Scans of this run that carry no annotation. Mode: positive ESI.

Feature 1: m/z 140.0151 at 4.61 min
```
* 56.9655 Th, 255
* 57.9354 Th, 37
* 74.0970 Th, 1000
* 80.9456 Th, 29
* 114.0893 Th, 81
* 116.9652 Th, 39
* 116.9721 Th, 119
```

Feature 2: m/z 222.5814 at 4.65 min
```
* 54.0345 Th, 56
* 56.9655 Th, 154
* 103.0069 Th, 92
* 158.9697 Th, 60
* 176.9804 Th, 1000
* 181.9857 Th, 82
* 188.0229 Th, 90
* 194.9912 Th, 142
* 199.9964 Th, 761
* 202.0386 Th, 101
```

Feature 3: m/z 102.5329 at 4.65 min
```
* 56.9655 Th, 1000
* 70.0132 Th, 90
* 79.0184 Th, 383
* 88.0235 Th, 186
```

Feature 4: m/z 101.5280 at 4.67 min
```
* 56.9655 Th, 1000
* 70.0131 Th, 149
* 79.0183 Th, 476
* 88.0235 Th, 164
```

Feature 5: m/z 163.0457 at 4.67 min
```
* 56.9656 Th, 39
* 80.9456 Th, 118
* 84.9601 Th, 48
* 105.0340 Th, 67
* 116.9663 Th, 153
* 122.0192 Th, 53
* 138.0340 Th, 97
* 139.9821 Th, 282
* 140.0298 Th, 1000
* 163.0457 Th, 579
```

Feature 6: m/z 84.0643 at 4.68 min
```
* 54.0842 Th, 29
* 56.0502 Th, 1000
* 65.0393 Th, 33
```

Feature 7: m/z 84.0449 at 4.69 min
```
* 56.0502 Th, 229
* 84.0449 Th, 1000
```

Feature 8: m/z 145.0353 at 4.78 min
```
* 60.9871 Th, 51
* 78.9976 Th, 64
* 84.9600 Th, 20
* 97.0079 Th, 104
* 104.0089 Th, 37
* 121.9663 Th, 41
* 122.0193 Th, 1000
* 145.0352 Th, 117
```

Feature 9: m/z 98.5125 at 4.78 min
```
* 56.9655 Th, 1000
```

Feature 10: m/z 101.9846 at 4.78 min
```
* 56.9655 Th, 1000
* 70.0131 Th, 107
* 79.0184 Th, 473
* 88.0235 Th, 232
```

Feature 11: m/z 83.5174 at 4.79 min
```
* 56.0501 Th, 1000
* 65.8883 Th, 260
* 79.9946 Th, 265
```

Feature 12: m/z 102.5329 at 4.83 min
```
* 56.9655 Th, 1000
* 70.0131 Th, 78
* 79.0184 Th, 449
* 88.0235 Th, 188
```

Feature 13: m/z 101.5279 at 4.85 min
```
* 56.9655 Th, 1000
* 70.0131 Th, 152
* 79.0184 Th, 483
* 88.0236 Th, 164
```

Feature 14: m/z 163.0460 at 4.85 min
```
* 80.9455 Th, 89
* 84.9601 Th, 67
* 98.9561 Th, 32
* 105.0339 Th, 54
* 116.9665 Th, 143
* 122.0195 Th, 69
* 138.0339 Th, 75
* 139.9822 Th, 225
* 140.0298 Th, 1000
* 163.0457 Th, 604
```

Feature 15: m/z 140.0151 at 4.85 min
```
* 56.9656 Th, 301
* 74.0970 Th, 1000
* 114.0891 Th, 82
* 116.9721 Th, 90
```

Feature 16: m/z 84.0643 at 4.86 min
```
* 56.0502 Th, 1000
```

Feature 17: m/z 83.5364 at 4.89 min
```
* 50.1163 Th, 251
* 50.9223 Th, 239
* 54.7851 Th, 240
* 56.0500 Th, 1000
* 71.4298 Th, 573
```

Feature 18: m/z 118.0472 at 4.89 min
```
* 55.0549 Th, 96
* 58.0658 Th, 899
* 59.0736 Th, 1000
* 72.0813 Th, 819
```

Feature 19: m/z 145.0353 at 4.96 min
```
* 60.9872 Th, 41
* 78.9976 Th, 73
* 84.9601 Th, 20
* 97.0080 Th, 116
* 104.0087 Th, 38
* 121.9662 Th, 46
* 122.0193 Th, 1000
* 145.0352 Th, 135
```

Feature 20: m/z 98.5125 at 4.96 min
```
* 56.9655 Th, 1000
```

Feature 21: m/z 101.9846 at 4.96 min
```
* 56.9655 Th, 1000
* 70.0131 Th, 135
* 79.0184 Th, 436
* 88.0235 Th, 227
```

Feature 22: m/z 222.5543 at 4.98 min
```
* 56.9655 Th, 77
* 97.9917 Th, 28
* 158.9697 Th, 67
* 174.9848 Th, 60
* 176.9805 Th, 1000
* 181.9858 Th, 81
* 194.9911 Th, 137
* 199.9965 Th, 721
```

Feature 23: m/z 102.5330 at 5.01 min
```
* 56.9655 Th, 1000
* 70.0131 Th, 97
* 79.0184 Th, 456
* 88.0235 Th, 201
```

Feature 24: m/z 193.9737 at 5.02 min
```
* 58.0658 Th, 273
* 107.0493 Th, 195
* 135.0440 Th, 1000
* 176.0704 Th, 22
```

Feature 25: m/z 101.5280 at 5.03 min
```
* 56.9655 Th, 1000
* 70.0131 Th, 157
* 79.0183 Th, 495
* 88.0235 Th, 159
```

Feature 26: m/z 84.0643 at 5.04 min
```
* 56.0502 Th, 1000
```

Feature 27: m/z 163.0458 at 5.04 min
```
* 80.9456 Th, 71
* 84.9601 Th, 43
* 105.0338 Th, 63
* 116.9662 Th, 149
* 122.0193 Th, 68
* 138.0342 Th, 76
* 139.9820 Th, 232
* 140.0297 Th, 1000
* 163.0457 Th, 565
```

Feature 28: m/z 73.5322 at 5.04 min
```
* 55.0550 Th, 226
* 56.0502 Th, 1000
* 57.0342 Th, 573
* 70.3082 Th, 110
```

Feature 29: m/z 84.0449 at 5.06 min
```
* 56.0502 Th, 197
* 84.0449 Th, 1000
```

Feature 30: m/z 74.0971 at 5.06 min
```
* 56.0502 Th, 197
* 57.0342 Th, 104
* 57.0704 Th, 13
* 57.9928 Th, 10
* 72.4008 Th, 14
* 74.0970 Th, 1000
```

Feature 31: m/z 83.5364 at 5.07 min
```
* 56.0503 Th, 568
* 70.9700 Th, 1000
* 72.7989 Th, 269
```

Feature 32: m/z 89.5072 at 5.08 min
```
* 61.0291 Th, 241
* 72.0451 Th, 68
* 72.0814 Th, 1000
```

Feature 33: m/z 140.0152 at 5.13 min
```
* 55.0058 Th, 22
* 56.9655 Th, 336
* 57.9353 Th, 27
* 74.0970 Th, 1000
* 114.0893 Th, 44
* 116.9723 Th, 175
* 125.9197 Th, 21
```

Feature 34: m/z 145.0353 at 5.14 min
```
* 60.9871 Th, 44
* 62.9297 Th, 25
* 78.9976 Th, 70
* 84.9601 Th, 20
* 97.0079 Th, 110
* 104.0087 Th, 30
* 121.9662 Th, 50
* 122.0193 Th, 1000
* 140.0297 Th, 21
* 145.0352 Th, 139
```

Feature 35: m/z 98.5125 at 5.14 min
```
* 56.9655 Th, 1000
```

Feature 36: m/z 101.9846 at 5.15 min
```
* 56.9655 Th, 1000
* 70.0132 Th, 110
* 79.0184 Th, 508
* 88.0235 Th, 210
```

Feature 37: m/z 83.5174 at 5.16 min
```
* 56.0501 Th, 1000
* 63.3214 Th, 559
* 66.6794 Th, 497
* 72.2254 Th, 871
```

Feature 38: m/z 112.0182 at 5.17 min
```
* 56.9655 Th, 511
* 61.0404 Th, 136
* 68.0080 Th, 268
* 73.0447 Th, 55
* 77.0133 Th, 717
* 86.0185 Th, 155
* 89.0023 Th, 1000
* 96.1192 Th, 65
* 98.0076 Th, 322
```

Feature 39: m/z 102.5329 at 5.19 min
```
* 56.9655 Th, 1000
* 70.0130 Th, 79
* 79.0184 Th, 408
* 88.0235 Th, 175
```

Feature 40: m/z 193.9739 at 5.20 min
```
* 58.0658 Th, 264
* 91.0545 Th, 36
* 107.0493 Th, 203
* 135.0440 Th, 1000
* 152.9468 Th, 24
```

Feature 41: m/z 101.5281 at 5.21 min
```
* 56.9655 Th, 1000
* 59.0610 Th, 24
* 70.0131 Th, 150
* 79.0183 Th, 471
* 88.0235 Th, 156
```

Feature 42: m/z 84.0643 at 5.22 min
```
* 56.0502 Th, 1000
* 59.9106 Th, 41
```

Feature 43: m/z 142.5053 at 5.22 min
```
* 50.0216 Th, 45
* 60.9584 Th, 310
* 78.9976 Th, 76
* 97.0078 Th, 360
* 102.0132 Th, 71
* 113.9642 Th, 52
* 118.9672 Th, 56
* 120.0237 Th, 1000
```

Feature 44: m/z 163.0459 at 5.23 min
```
* 80.9455 Th, 59
* 84.9603 Th, 41
* 105.0338 Th, 40
* 116.9664 Th, 105
* 122.0191 Th, 45
* 138.0342 Th, 76
* 139.9820 Th, 201
* 140.0297 Th, 1000
* 163.0457 Th, 582
```

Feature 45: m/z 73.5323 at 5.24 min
```
* 51.8868 Th, 112
* 56.0501 Th, 1000
* 57.0340 Th, 159
* 65.4551 Th, 134
* 70.9542 Th, 307
```

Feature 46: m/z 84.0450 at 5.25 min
```
* 56.0502 Th, 243
* 84.0448 Th, 1000
```

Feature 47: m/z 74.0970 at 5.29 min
```
* 56.0502 Th, 216
* 57.0342 Th, 85
* 74.0970 Th, 1000
```

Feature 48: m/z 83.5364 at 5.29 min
```
* 50.9289 Th, 370
* 51.1067 Th, 491
* 53.1935 Th, 504
* 56.0502 Th, 1000
```

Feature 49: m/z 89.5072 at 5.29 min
```
* 61.0290 Th, 209
* 72.0450 Th, 106
* 72.0813 Th, 1000
* 81.0090 Th, 53
```

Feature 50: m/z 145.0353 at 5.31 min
```
* 60.9872 Th, 43
* 62.9297 Th, 28
* 78.9976 Th, 59
* 97.0080 Th, 123
* 104.0088 Th, 44
* 121.9662 Th, 64
* 122.0193 Th, 1000
* 140.0298 Th, 21
* 145.0352 Th, 162
```

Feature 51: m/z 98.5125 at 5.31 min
```
* 56.9655 Th, 1000
* 70.0657 Th, 20
```

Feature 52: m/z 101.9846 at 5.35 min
```
* 56.9655 Th, 1000
* 70.0131 Th, 138
* 79.0184 Th, 467
* 88.0236 Th, 257
```

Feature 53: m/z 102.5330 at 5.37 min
```
* 56.9655 Th, 1000
* 70.0132 Th, 113
* 79.0184 Th, 426
* 88.0236 Th, 187
```

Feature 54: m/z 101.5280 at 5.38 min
```
* 56.9655 Th, 1000
* 59.0611 Th, 23
* 70.0131 Th, 150
* 79.0184 Th, 464
* 88.0236 Th, 167
```

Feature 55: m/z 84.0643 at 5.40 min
```
* 51.8957 Th, 48
* 56.0502 Th, 1000
```

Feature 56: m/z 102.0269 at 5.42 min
```
* 56.9655 Th, 1000
* 70.0131 Th, 117
* 79.0184 Th, 458
* 88.0235 Th, 229
```

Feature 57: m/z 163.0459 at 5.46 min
```
* 80.9456 Th, 50
* 84.9602 Th, 63
* 105.0338 Th, 59
* 116.9665 Th, 82
* 122.0194 Th, 67
* 138.0338 Th, 77
* 139.9820 Th, 153
* 140.0298 Th, 1000
* 163.0457 Th, 538
```

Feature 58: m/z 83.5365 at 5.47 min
```
* 56.0502 Th, 1000
* 58.2969 Th, 358
```

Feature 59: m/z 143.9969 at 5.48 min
```
* 70.0657 Th, 46
* 70.9567 Th, 35
* 70.9601 Th, 64
* 84.9601 Th, 1000
* 98.0604 Th, 92
* 98.0968 Th, 42
* 102.9707 Th, 186
* 120.9808 Th, 28
* 125.9862 Th, 54
* 143.9963 Th, 27
```

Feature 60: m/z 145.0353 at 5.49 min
```
* 60.9872 Th, 41
* 62.9297 Th, 35
* 78.9976 Th, 60
* 84.9601 Th, 21
* 97.0079 Th, 126
* 104.0086 Th, 36
* 121.9662 Th, 69
* 122.0193 Th, 1000
* 145.0352 Th, 178
```

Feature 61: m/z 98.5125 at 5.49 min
```
* 56.9655 Th, 1000
```

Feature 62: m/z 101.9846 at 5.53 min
```
* 56.9655 Th, 1000
* 70.0131 Th, 119
* 79.0184 Th, 475
* 88.0236 Th, 257
```

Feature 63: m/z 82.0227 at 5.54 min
```
* 56.9655 Th, 1000
* 58.5052 Th, 62
* 63.5625 Th, 44
* 67.5104 Th, 101
* 70.1242 Th, 312
* 74.1846 Th, 47
* 76.5156 Th, 84
* 79.0184 Th, 72
```

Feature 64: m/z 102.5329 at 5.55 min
```
* 56.9655 Th, 1000
* 70.0130 Th, 78
* 79.0184 Th, 402
* 88.0236 Th, 192
```

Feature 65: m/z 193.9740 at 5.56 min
```
* 58.0658 Th, 251
* 107.0493 Th, 178
* 135.0440 Th, 1000
```

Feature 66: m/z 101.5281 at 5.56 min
```
* 56.9655 Th, 1000
* 59.0610 Th, 28
* 70.0131 Th, 146
* 79.0183 Th, 490
* 88.0235 Th, 169
```

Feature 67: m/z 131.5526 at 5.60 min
```
* 60.9870 Th, 29
* 78.9975 Th, 53
* 80.9931 Th, 42
* 86.0969 Th, 469
* 97.0081 Th, 144
* 99.0036 Th, 536
* 104.0090 Th, 42
* 122.0194 Th, 1000
```

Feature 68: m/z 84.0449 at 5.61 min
```
* 56.0502 Th, 212
* 84.0449 Th, 1000
```

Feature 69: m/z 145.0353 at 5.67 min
```
* 60.9871 Th, 39
* 62.9297 Th, 43
* 78.9976 Th, 70
* 84.9601 Th, 25
* 97.0079 Th, 130
* 104.0088 Th, 38
* 120.0239 Th, 24
* 121.9663 Th, 87
* 122.0193 Th, 1000
* 145.0352 Th, 208
```

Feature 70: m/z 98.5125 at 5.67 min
```
* 56.9655 Th, 1000
* 57.0455 Th, 27
```

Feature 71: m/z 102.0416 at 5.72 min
```
* 56.9655 Th, 1000
* 70.0131 Th, 98
* 79.0184 Th, 421
* 88.0235 Th, 225
```

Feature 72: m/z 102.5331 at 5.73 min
```
* 56.9655 Th, 1000
* 70.0130 Th, 112
* 79.0184 Th, 384
* 88.0234 Th, 199
```

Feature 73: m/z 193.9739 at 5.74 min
```
* 58.0658 Th, 250
* 107.0493 Th, 206
* 135.0440 Th, 1000
* 170.9577 Th, 22
```

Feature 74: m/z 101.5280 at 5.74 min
```
* 56.9655 Th, 1000
* 59.0610 Th, 33
* 70.0131 Th, 143
* 79.0183 Th, 457
* 88.0235 Th, 173
```

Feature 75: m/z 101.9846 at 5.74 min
```
* 56.9655 Th, 1000
* 70.0131 Th, 116
* 79.0184 Th, 501
* 88.0235 Th, 248
```

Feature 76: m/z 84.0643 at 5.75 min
```
* 56.0502 Th, 1000
```

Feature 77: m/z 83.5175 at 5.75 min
```
* 56.0501 Th, 671
* 63.0467 Th, 465
* 70.8964 Th, 1000
* 70.8998 Th, 734
```

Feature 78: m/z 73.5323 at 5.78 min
```
* 56.0502 Th, 1000
* 57.0343 Th, 276
* 57.0705 Th, 144
* 67.2303 Th, 125
* 67.9013 Th, 134
* 70.0985 Th, 696
* 70.1027 Th, 306
```

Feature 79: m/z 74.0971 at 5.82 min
```
* 56.0502 Th, 142
* 57.0343 Th, 105
* 57.0705 Th, 12
* 74.0970 Th, 1000
```

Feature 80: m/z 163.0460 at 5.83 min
```
* 80.9456 Th, 51
* 84.9601 Th, 41
* 105.0340 Th, 67
* 116.9665 Th, 70
* 122.0196 Th, 65
* 138.0342 Th, 66
* 139.9823 Th, 135
* 140.0298 Th, 1000
* 163.0458 Th, 656
```

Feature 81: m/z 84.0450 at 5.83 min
```
* 56.0502 Th, 185
* 84.0449 Th, 1000
```

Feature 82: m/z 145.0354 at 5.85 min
```
* 60.9872 Th, 39
* 62.9298 Th, 45
* 78.9976 Th, 60
* 97.0080 Th, 139
* 104.0088 Th, 38
* 120.0239 Th, 24
* 121.9663 Th, 109
* 122.0194 Th, 1000
* 140.0300 Th, 20
* 145.0352 Th, 211
```

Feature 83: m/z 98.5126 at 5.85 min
```
* 56.9655 Th, 1000
* 57.0453 Th, 25
* 70.0658 Th, 29
```

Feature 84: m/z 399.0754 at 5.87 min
```
* 56.9655 Th, 211
* 105.0338 Th, 686
* 149.0596 Th, 583
* 179.0014 Th, 152
* 197.0121 Th, 777
* 215.0226 Th, 223
* 220.0279 Th, 133
* 267.0532 Th, 114
* 371.0796 Th, 188
* 399.0746 Th, 1000
```

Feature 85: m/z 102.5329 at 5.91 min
```
* 56.9655 Th, 1000
* 70.0132 Th, 105
* 79.0184 Th, 402
* 88.0236 Th, 190
```

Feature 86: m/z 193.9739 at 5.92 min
```
* 58.0658 Th, 236
* 107.0493 Th, 202
* 135.0441 Th, 1000
```

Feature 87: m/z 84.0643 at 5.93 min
```
* 56.0502 Th, 1000
```

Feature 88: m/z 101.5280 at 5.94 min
```
* 56.9655 Th, 1000
* 59.0610 Th, 35
* 70.0131 Th, 142
* 79.0183 Th, 464
* 88.0235 Th, 171
```

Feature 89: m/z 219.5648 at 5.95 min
```
* 53.0393 Th, 46
* 56.9655 Th, 156
* 95.0496 Th, 104
* 105.0338 Th, 1000
* 106.0372 Th, 61
* 163.0278 Th, 65
* 172.9523 Th, 24
* 179.0017 Th, 60
* 197.0120 Th, 263
* 215.0226 Th, 89
```

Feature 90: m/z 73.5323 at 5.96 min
```
* 56.0502 Th, 1000
* 57.0341 Th, 628
* 59.7561 Th, 118
* 71.7345 Th, 161
```

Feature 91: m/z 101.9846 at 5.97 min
```
* 56.9655 Th, 1000
* 70.0131 Th, 127
* 79.0184 Th, 446
* 88.0235 Th, 214
```

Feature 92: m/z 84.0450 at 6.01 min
```
* 56.0502 Th, 208
* 72.0705 Th, 9
* 75.9932 Th, 9
* 84.0449 Th, 1000
```

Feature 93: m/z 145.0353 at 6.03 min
```
* 60.9872 Th, 37
* 62.9298 Th, 63
* 78.9976 Th, 62
* 84.9602 Th, 24
* 97.0080 Th, 147
* 104.0088 Th, 36
* 121.9663 Th, 132
* 122.0194 Th, 1000
* 140.0294 Th, 23
* 145.0352 Th, 226
```

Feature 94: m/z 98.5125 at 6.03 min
```
* 56.9655 Th, 1000
* 70.0659 Th, 28
```

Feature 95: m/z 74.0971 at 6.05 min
```
* 56.0502 Th, 149
* 57.0342 Th, 81
* 67.0050 Th, 10
* 69.9979 Th, 12
* 74.0970 Th, 1000
```

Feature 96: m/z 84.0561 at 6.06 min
```
* 56.0502 Th, 642
* 84.0560 Th, 1000
```

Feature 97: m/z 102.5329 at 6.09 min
```
* 56.9655 Th, 1000
* 70.0131 Th, 124
* 79.0183 Th, 362
* 88.0236 Th, 205
```

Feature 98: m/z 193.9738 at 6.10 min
```
* 58.0658 Th, 294
* 107.0493 Th, 194
* 135.0439 Th, 1000
```

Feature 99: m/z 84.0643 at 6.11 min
```
* 56.0501 Th, 1000
```

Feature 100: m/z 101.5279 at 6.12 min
```
* 56.9655 Th, 1000
* 59.0610 Th, 46
* 70.0131 Th, 147
* 79.0183 Th, 468
* 88.0235 Th, 175
```

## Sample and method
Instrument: Q Exactive Plus
Study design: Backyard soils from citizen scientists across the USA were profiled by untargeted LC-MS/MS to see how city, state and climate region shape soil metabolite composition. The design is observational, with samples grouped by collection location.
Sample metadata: method: C18 reverse phase, positive mode, Q Exactive Plus; material: backyard soil; setting: city: Norman; state: OK; extract: methanol/dichloromethane/ethyl acetate/acetonitrile 1:1:1:1
Title: Universtiy of Oklahoma USA soils 2019
